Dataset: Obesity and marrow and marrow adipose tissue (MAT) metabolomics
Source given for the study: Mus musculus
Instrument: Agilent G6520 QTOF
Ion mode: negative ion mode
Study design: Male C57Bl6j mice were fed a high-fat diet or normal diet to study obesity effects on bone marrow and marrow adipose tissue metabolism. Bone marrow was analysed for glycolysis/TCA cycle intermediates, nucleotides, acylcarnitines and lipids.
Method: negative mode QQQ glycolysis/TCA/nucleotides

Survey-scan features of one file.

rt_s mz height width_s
9 291.100 8.3e2 7
11 356.994 1.1e3 9
12 338.899 7.7e2 30
13 253.021 1.2e3 7
13 227.202 1.2e3 20
14 136.892 9.4e2 17
15 290.912 9.6e2 13
16 251.037 8.3e2 14
18 209.068 1.2e3 39
18 313.913 9.2e2 9
20 390.130 7.6e2 23
21 489.276 1.0e3 7
21 255.827 8.7e2 24
22 253.018 9.5e2 9
23 486.254 9.4e2 69
26 289.912 1.5e3 81
27 326.028 8.0e2 10
27 372.138 7.9e2 35
27 291.103 7.8e2 16
28 325.186 9.3e2 78
28 250.045 9.1e2 8
29 250.983 1.5e3 43
29 299.206 1.1e3 12
30 275.110 9.5e2 12
31 335.906 1.1e3 69
32 347.090 1.2e3 30
33 311.172 1.1e3 43
33 136.893 1.1e3 19
33 255.823 8.2e2 11
33 430.976 7.7e2 40
34 195.037 8.7e2 17
37 331.922 8.4e2 28
38 337.902 1.0e3 62
38 587.353 8.1e2 27
38 472.247 7.6e2 8
39 304.065 9.1e2 48
41 502.259 9.8e2 25
42 290.911 1.1e3 21
42 275.111 8.0e2 9
42 171.136 7.6e2 10
43 263.056 1.2e3 14
45 347.094 9.3e2 20
45 276.934 8.4e2 55
46 501.268 1.1e3 61
46 280.986 9.1e2 48
49 396.870 9.9e2 46
50 331.100 1.1e3 51
50 253.020 1.0e3 48
50 275.109 9.4e2 28
50 338.898 7.7e2 12
51 365.891 8.2e2 54
52 171.140 1.0e3 42
53 263.059 1.3e3 30
54 389.119 9.5e2 8
55 502.254 8.7e2 8
55 326.026 8.4e2 32
55 318.065 7.7e2 19
56 470.259 1.3e3 61
56 515.279 8.4e2 12
56 259.925 8.2e2 32
57 119.022 1.3e3 10
57 313.911 1.0e3 43
58 370.872 8.4e2 45
59 330.975 1.3e3 11
59 136.937 8.0e2 24
60 209.068 1.2e3 48
60 299.203 8.5e2 24
60 269.249 8.0e2 24
61 212.933 1.2e3 42
61 503.273 9.2e2 29
62 290.908 1.1e3 26
63 331.102 1.1e3 6
66 311.912 1.3e3 62
66 250.982 1.1e3 11
66 329.923 8.4e2 18
66 488.271 8.1e2 24
67 130.994 1.2e3 45
67 311.171 1.1e3 30
67 275.106 1.0e3 21
68 268.904 1.2e3 58
69 291.100 7.9e2 58
70 211.934 1.2e3 68
72 263.057 1.4e3 36
73 314.911 1.3e3 7
73 331.102 8.7e2 17
74 365.034 7.7e2 14
75 470.256 9.9e2 27
77 241.219 1.1e3 65
77 337.900 8.8e2 23
78 587.350 9.0e2 21
78 250.978 7.9e2 10
80 330.975 1.1e3 17
80 272.886 1.0e3 21
81 314.908 1.4e3 14
82 290.911 1.0e3 18
82 297.031 8.5e2 9
87 227.203 1.2e3 63
89 223.032 9.8e2 5
89 299.205 9.1e2 14
90 171.140 9.8e2 8
91 729.348 1.7e3 6
91 417.324 1.6e3 6
91 771.373 1.5e3 8
91 281.251 1.1e3 74
91 607.313 1.1e3 6
91 716.339 9.9e2 5
91 863.407 9.9e2 6
91 280.987 8.3e2 22
92 805.372 1.7e3 12
92 747.344 1.4e3 7
92 683.323 1.4e3 7
92 773.368 1.3e3 14
92 807.377 1.2e3 5
92 783.379 1.1e3 10
92 861.413 1.0e3 11
92 551.271 9.7e2 7
92 311.170 9.2e2 6
92 155.072 9.1e2 6
92 827.408 8.8e2 6
92 879.403 8.7e2 5
92 602.278 8.7e2 5
92 841.407 8.3e2 9
92 815.398 8.2e2 7
92 790.381 8.1e2 8
93 565.285 1.9e3 10
93 643.299 1.8e3 10
93 581.283 1.7e3 8
93 455.184 1.6e3 5
93 595.279 1.5e3 5
93 491.256 1.4e3 7
93 523.248 1.4e3 5
93 633.286 1.4e3 6
93 679.350 1.3e3 13
93 745.347 1.3e3 9
93 549.286 1.2e3 6
93 743.363 1.2e3 13
93 725.360 1.2e3 8
93 609.296 1.1e3 9
93 136.892 9.8e2 18
93 113.063 9.2e2 4
93 616.281 7.7e2 6
94 199.808 1.6e3 10
94 573.252 1.6e3 7
94 453.204 1.0e3 6
94 465.217 9.9e2 9
94 647.300 9.3e2 7
94 451.213 8.5e2 8
95 177.043 1.3e3 29
95 757.364 1.2e3 10
95 645.318 1.1e3 12
95 705.333 1.1e3 6
95 427.172 1.0e3 9
95 767.367 8.9e2 9
96 629.286 1.4e3 9
96 230.989 9.0e2 69
96 394.980 7.8e2 17
97 232.999 1.7e3 10
97 374.144 1.5e3 7
97 372.140 1.4e3 11
97 619.299 1.2e3 7
97 291.099 1.2e3 6
97 700.358 1.1e3 6
97 674.340 9.8e2 6
97 772.369 7.9e2 9
98 474.241 1.8e3 6
98 485.237 1.8e3 4
98 528.279 1.7e3 4
98 460.236 1.6e3 26
98 458.219 1.5e3 5
98 620.311 1.0e3 8
98 358.161 9.2e2 10
98 319.095 9.0e2 6
98 710.337 8.5e2 8
98 654.314 8.3e2 10
99 253.021 1.4e3 9
99 432.260 1.3e3 7
99 177.041 1.3e3 8
99 318.068 1.3e3 8
99 403.003 1.1e3 8
99 468.242 9.7e2 8
99 413.167 8.6e2 6
100 304.066 1.8e3 11
100 195.036 1.2e3 10
100 402.997 1.1e3 8
100 333.111 1.0e3 7
100 356.998 9.7e2 11
100 334.144 9.1e2 11
100 306.063 8.8e2 6
101 457.203 1.6e3 10
101 250.984 1.5e3 13
101 484.237 1.4e3 7
101 360.145 1.3e3 8
101 330.091 1.2e3 6
101 314.908 1.1e3 7
101 297.033 1.0e3 8
101 421.208 9.9e2 9
101 132.870 1.8e3 14
101 212.932 1.1e3 11
101 666.338 9.3e2 11
101 275.057 8.3e2 5
102 407.282 1.8e3 14
102 446.237 1.7e3 11
102 268.902 9.2e2 7
103 255.824 1.5e3 12
104 257.822 1.6e3 10
105 353.137 1.5e3 7
105 885.430 1.2e3 17
106 756.371 1.3e3 9
106 652.324 1.1e3 6
107 556.258 1.8e3 9
107 865.417 1.5e3 16
107 873.425 1.4e3 14
107 568.272 1.4e3 9
107 889.431 1.3e3 11
107 594.287 1.2e3 15
107 552.267 1.0e3 6
108 498.231 1.8e3 30
108 572.275 1.5e3 7
108 620.298 1.4e3 10
108 905.439 1.3e3 14
108 770.382 1.3e3 14
108 869.433 1.2e3 12
108 899.444 1.2e3 14
108 832.401 1.1e3 10
109 811.403 1.9e3 18
109 875.416 1.8e3 8
109 833.401 1.8e3 23
109 670.331 1.7e3 13
109 712.351 1.5e3 12
109 550.289 1.5e3 13
109 654.322 1.4e3 11
109 855.418 1.3e3 17
109 418.235 1.3e3 10
109 764.355 1.3e3 7
109 853.419 1.2e3 10
109 933.455 1.1e3 9
110 835.405 1.7e3 16
110 839.392 1.7e3 18
110 630.301 1.6e3 6
110 887.430 1.6e3 13
110 795.399 1.6e3 13
110 718.347 1.5e3 16
110 901.447 1.5e3 14
110 903.435 1.5e3 15
110 825.407 1.4e3 19
110 871.421 1.4e3 17
110 536.268 1.3e3 14
110 917.451 1.3e3 13
110 921.448 1.3e3 9
110 883.432 1.2e3 16
110 722.352 1.0e3 7
111 446.229 1.9e3 9
111 464.232 1.8e3 7
111 815.396 1.8e3 20
111 849.408 1.7e3 13
111 857.419 1.6e3 20
111 839.403 1.6e3 18
111 766.360 1.5e3 21
111 837.400 1.5e3 23
111 841.420 1.5e3 7
111 608.303 1.5e3 12
111 867.440 1.4e3 6
111 919.444 1.4e3 15
111 694.337 1.4e3 10
111 418.227 1.3e3 16
111 891.433 1.2e3 16
111 895.432 1.2e3 9
111 893.428 1.2e3 16
111 881.425 1.2e3 18
111 762.363 1.1e3 19
112 698.360 1.9e3 7
112 522.258 1.8e3 15
112 823.393 1.8e3 18
112 393.276 1.7e3 22
112 841.407 1.5e3 21
112 303.173 1.4e3 7
112 450.226 1.4e3 10
112 520.250 1.4e3 6
112 476.257 1.4e3 16
112 710.348 1.3e3 15
112 592.296 1.2e3 8
112 372.071 1.1e3 8
113 781.374 1.8e3 20
113 809.402 1.8e3 19
113 570.273 1.7e3 13
113 572.263 1.7e3 21
113 492.263 1.6e3 11
113 532.277 1.5e3 8
113 520.258 1.5e3 15
113 518.255 1.5e3 11
113 680.356 1.4e3 15
113 772.387 1.4e3 7
113 119.022 1.4e3 12
113 245.139 1.3e3 7
113 73.031 1.3e3 11
113 889.441 1.2e3 8
113 496.239 1.1e3 9
114 556.271 1.8e3 9
114 319.175 1.8e3 8
114 877.421 1.8e3 20
114 95.052 1.7e3 10
114 118.905 1.7e3 13
114 588.287 1.6e3 12
114 568.277 1.5e3 16
114 604.292 1.5e3 8
114 508.258 1.3e3 16
114 666.329 1.2e3 15
114 183.102 1.2e3 9
114 846.411 1.2e3 20
114 760.374 1.1e3 13
114 261.135 1.1e3 14
114 758.370 1.1e3 17
115 281.140 1.8e3 9
115 97.067 1.8e3 12
115 797.386 1.6e3 23
115 564.300 1.5e3 14
115 251.134 1.5e3 8
115 215.096 1.4e3 12
115 808.387 1.3e3 12
115 115.042 1.2e3 6
115 125.062 1.2e3 8
115 720.351 1.1e3 8
116 217.109 1.8e3 11
116 137.097 1.7e3 11
116 654.334 1.5e3 9
116 468.228 1.5e3 20
116 289.133 1.5e3 12
116 127.076 1.5e3 12
116 291.142 1.4e3 6
116 153.058 1.4e3 7
116 462.227 1.3e3 6
116 478.246 1.3e3 13
116 239.125 1.3e3 6
116 123.081 1.2e3 11
116 285.272 1.1e3 7
117 151.078 1.8e3 12
117 580.301 1.7e3 14
117 640.319 1.7e3 7
117 193.088 1.6e3 8
117 434.225 1.5e3 11
117 458.222 1.4e3 7
117 111.081 1.1e3 7
117 177.094 1.0e3 9
118 57.036 1.8e3 15
118 524.251 1.3e3 18
118 410.185 1.2e3 6
118 418.326 1.1e3 4
120 530.248 1.7e3 16
122 474.230 1.8e3 5
122 711.344 1.8e3 6
122 584.291 1.7e3 8
122 650.299 1.7e3 11
122 614.281 1.7e3 12
122 512.234 1.6e3 9
122 270.800 1.5e3 9
122 468.218 1.5e3 4
122 540.250 1.4e3 7
122 152.885 1.2e3 10
122 150.888 1.1e3 10
122 198.957 1.1e3 25
123 379.153 1.9e3 12
123 662.306 1.4e3 6
123 92.930 1.3e3 11
123 209.937 8.9e2 12
124 374.149 1.8e3 12
124 522.250 1.4e3 12
124 356.152 1.3e3 11
124 288.074 1.2e3 11
124 219.849 1.1e3 8
124 94.927 8.9e2 10
125 309.111 1.9e3 13
125 358.158 1.8e3 12
125 604.274 1.7e3 10
125 255.826 1.6e3 17
125 360.148 1.5e3 7
125 506.231 1.4e3 11
125 644.311 1.3e3 15
125 402.155 1.3e3 7
125 408.198 1.1e3 7
126 323.110 1.7e3 8
126 688.315 1.6e3 8
126 257.823 1.6e3 17
126 396.160 8.4e2 7
126 318.092 8.2e2 5
127 319.093 1.1e3 11
127 408.193 1.1e3 14
127 368.145 1.1e3 7
127 466.222 1.0e3 9
128 390.147 1.8e3 6
128 194.908 1.7e3 12
128 512.244 1.4e3 5
129 132.902 1.7e3 12
129 195.048 1.5e3 10
129 414.174 1.2e3 7
129 548.254 1.2e3 6
129 398.158 8.6e2 12
130 630.287 1.6e3 12
130 253.087 1.6e3 10
130 482.230 1.5e3 7
130 285.097 1.3e3 7
